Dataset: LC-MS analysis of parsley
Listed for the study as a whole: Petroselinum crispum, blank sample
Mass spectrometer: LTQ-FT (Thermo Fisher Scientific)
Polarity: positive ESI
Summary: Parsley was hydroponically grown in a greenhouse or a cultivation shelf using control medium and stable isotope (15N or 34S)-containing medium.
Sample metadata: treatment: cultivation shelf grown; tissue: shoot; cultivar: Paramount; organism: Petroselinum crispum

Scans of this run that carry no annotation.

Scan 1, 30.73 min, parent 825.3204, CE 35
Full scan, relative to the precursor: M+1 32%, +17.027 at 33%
ions = {694.670: 999, 561.230: 988, 670.544: 814, 693.549: 671, 603.813: 519, 540.112: 465, 651.481: 415, 808.411: 375, 630.102: 292, 691.170: 257}

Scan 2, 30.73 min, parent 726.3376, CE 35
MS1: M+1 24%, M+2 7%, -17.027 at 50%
ions = {708.342: 999, 695.076: 468, 490.147: 453, 610.906: 433, 503.179: 334, 372.754: 308, 564.405: 296, 546.241: 243, 550.562: 221, 672.094: 211}

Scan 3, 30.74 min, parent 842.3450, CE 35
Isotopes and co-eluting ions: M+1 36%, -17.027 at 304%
ions = {796.187: 999, 681.057: 470, 713.405: 365, 677.919: 318, 667.223: 281, 578.513: 256, 431.144: 253, 658.696: 241, 807.300: 212, 745.646: 175}

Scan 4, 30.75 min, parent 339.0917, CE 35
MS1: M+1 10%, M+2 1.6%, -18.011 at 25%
ions = {320.922: 999, 162.911: 283, 320.143: 172, 159.046: 87, 302.819: 73, 144.991: 52, 176.965: 42, 284.957: 35, 126.901: 21, 176.208: 14}

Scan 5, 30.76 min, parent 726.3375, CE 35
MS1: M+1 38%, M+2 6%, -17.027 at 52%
ions = {708.579: 999, 681.092: 460, 707.925: 410, 696.736: 365, 384.467: 330, 564.433: 245, 672.577: 244, 387.236: 230, 651.413: 200, 604.976: 180}

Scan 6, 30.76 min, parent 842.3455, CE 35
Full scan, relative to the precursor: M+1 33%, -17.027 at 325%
ions = {811.259: 999, 827.744: 830, 424.270: 705, 356.182: 656, 799.360: 608, 340.897: 566, 814.068: 551, 695.457: 547, 710.289: 492, 658.720: 487}

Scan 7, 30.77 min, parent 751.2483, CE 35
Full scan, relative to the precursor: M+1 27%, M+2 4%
ions = {684.969: 999, 619.540: 891, 661.005: 883, 319.355: 625, 733.556: 620, 297.961: 614, 654.616: 571, 469.736: 478, 730.323: 453, 622.288: 447}

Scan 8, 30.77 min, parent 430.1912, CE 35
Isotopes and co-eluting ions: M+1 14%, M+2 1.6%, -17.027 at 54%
ions = {338.872: 999, 320.964: 387, 320.276: 134, 339.925: 116, 412.957: 88, 321.961: 77, 412.119: 45, 162.904: 45, 236.964: 40, 303.020: 29}

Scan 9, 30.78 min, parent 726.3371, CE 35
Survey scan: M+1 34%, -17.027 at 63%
ions = {708.272: 999, 697.679: 751, 622.718: 744, 505.056: 570, 642.461: 396, 659.985: 307, 550.402: 212, 477.075: 204, 661.164: 199, 489.972: 191}

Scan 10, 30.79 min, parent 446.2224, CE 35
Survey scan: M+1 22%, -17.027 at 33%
ions = {135.071: 999, 296.699: 376, 266.924: 120, 296.056: 115, 428.289: 80, 295.212: 47, 428.913: 39, 260.128: 24, 427.232: 19, 266.283: 17}

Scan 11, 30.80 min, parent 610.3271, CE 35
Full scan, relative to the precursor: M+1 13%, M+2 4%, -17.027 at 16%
ions = {478.245: 999, 433.968: 498, 592.322: 401, 404.422: 361, 567.183: 321, 597.794: 306, 388.334: 302, 459.998: 296, 557.544: 277, 601.062: 237}

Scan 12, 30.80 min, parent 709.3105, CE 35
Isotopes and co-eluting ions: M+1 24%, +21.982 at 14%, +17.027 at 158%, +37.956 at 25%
ions = {664.506: 999, 691.198: 613, 672.112: 602, 618.832: 470, 700.873: 403, 693.351: 362, 602.318: 351, 545.566: 340, 667.839: 261, 492.051: 248}
